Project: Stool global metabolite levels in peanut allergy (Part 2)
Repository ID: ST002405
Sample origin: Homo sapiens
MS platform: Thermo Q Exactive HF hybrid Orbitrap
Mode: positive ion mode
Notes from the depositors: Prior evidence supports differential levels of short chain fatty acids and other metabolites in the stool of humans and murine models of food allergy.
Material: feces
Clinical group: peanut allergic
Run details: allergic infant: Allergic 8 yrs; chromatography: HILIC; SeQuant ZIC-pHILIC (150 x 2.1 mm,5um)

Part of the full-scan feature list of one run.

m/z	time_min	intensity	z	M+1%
176.0188	12.28	1.3e5	-	-
197.0563	12.28	1.3e5	-	-
135.0487	12.28	1.2e5	-	-
158.0928	12.28	1.0e5	-	-
214.0587	12.28	1.0e5	-	-
176.6584	12.28	9.8e4	-	-
245.1679	12.30	3.8e5	-	-
114.0555	12.30	2.1e5	-	-
115.0870	12.30	2.1e5	-	-
133.0975	12.30	2.1e5	-	-
192.0324	12.30	1.6e5	-	-
202.2285	12.30	1.2e5	-	-
175.5509	12.30	1.1e5	-	-
259.1390	12.30	9.8e4	-	-
70.0659	12.32	4.0e5	-	-
373.1785	12.32	2.2e5	-	-
175.5487	12.32	2.0e5	2	18
373.1824	12.32	1.9e5	-	-
115.0872	12.32	1.8e5	-	-
272.0990	12.32	1.4e5	-	-
197.0556	12.32	1.2e5	-	-
275.1339	12.35	3.7e5	-	-
160.0740	12.35	1.2e5	-	-
203.2235	12.35	1.2e5	-	-
130.0981	12.35	9.8e4	-	-
245.1142	12.37	1.9e5	-	-
176.0569	12.37	1.4e5	-	-
180.1593	12.37	1.2e5	-	-
305.1802	12.37	1.1e5	-	-
223.0572	12.37	1.1e5	-	-
248.1610	12.39	6.5e5	1	9
102.1283	12.39	3.1e5	-	-
245.1121	12.39	2.1e5	-	-
192.0331	12.39	1.8e5	-	-
101.0240	12.39	1.4e5	-	-
198.2095	12.39	1.3e5	-	-
305.1832	12.39	9.8e4	-	-
399.1428	12.42	3.9e5	1	18
275.1358	12.42	3.2e5	1	13
234.0777	12.42	3.0e5	-	-
